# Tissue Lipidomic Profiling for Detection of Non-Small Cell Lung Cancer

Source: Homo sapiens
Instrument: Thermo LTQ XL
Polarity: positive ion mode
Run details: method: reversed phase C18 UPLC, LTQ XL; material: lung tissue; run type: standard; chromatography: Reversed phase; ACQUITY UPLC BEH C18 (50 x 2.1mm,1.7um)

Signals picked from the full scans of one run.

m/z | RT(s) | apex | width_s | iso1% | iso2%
650.6435 | 863 | 4.1e5 | 15 | - | -
1021.3036 | 864 | 4.7e6 | 8 | 98 | 92
757.6480 | 864 | 1.8e6 | 22 | 47 | -
109.1405 | 864 | 8.6e5 | 7 | - | -
738.5487 | 864 | 4.9e5 | 20 | - | -
1007.2874 | 864 | 4.7e5 | 8 | 92 | 91
299.0615 | 864 | 4.4e5 | 6 | - | -
980.2774 | 865 | 3.9e7 | 8 | 95 | 85
108.9184 | 865 | 1.5e6 | 7 | - | -
109.0296 | 865 | 1.2e6 | 7 | 19 | -
758.6686 | 865 | 6.1e5 | 27 | 65 | -
341.1084 | 865 | 6.0e5 | 9 | - | -
994.2926 | 865 | 5.3e5 | 5 | 72 | -
737.5731 | 866 | 5.1e5 | 16 | 52 | -
652.6594 | 872 | 4.3e5 | 16 | - | -
704.6909 | 874 | 4.4e5 | 16 | - | -
696.6853 | 876 | 4.1e5 | 29 | - | -
716.6522 | 878 | 4.4e5 | 18 | 62 | -
920.3105 | 880 | 4.0e6 | 11 | - | -
921.3112 | 880 | 3.9e6 | 8 | 85 | 50
675.5889 | 880 | 4.5e5 | 11 | - | -
341.1083 | 881 | 4.7e5 | 8 | - | -
1054.2963 | 883 | 2.5e7 | 8 | 101 | 97
1096.3236 | 883 | 3.4e6 | 7 | 82 | 58
1095.3228 | 883 | 2.9e6 | 8 | - | -
117.1426 | 883 | 9.8e5 | 7 | - | -
1069.3124 | 883 | 4.2e5 | 5 | - | -
117.2538 | 884 | 8.7e5 | 6 | - | -
117.3647 | 884 | 6.7e5 | 7 | - | -
880.7171 | 895 | 1.2e6 | 19 | 71 | -
885.6718 | 897 | 9.8e5 | 20 | 69 | -
994.3295 | 898 | 2.6e6 | 11 | 93 | 98
724.7166 | 898 | 4.4e5 | 22 | 57 | -
1128.3155 | 899 | 1.4e7 | 7 | 108 | -
1169.3421 | 899 | 1.7e6 | 7 | 116 | -
778.6913 | 899 | 5.8e5 | 17 | 45 | -
125.5889 | 899 | 4.5e5 | 7 | - | -
694.6130 | 904 | 4.1e5 | 19 | 61 | -
740.6754 | 906 | 4.5e5 | 19 | 62 | -
365.2774 | 907 | 4.1e5 | 60 | - | -
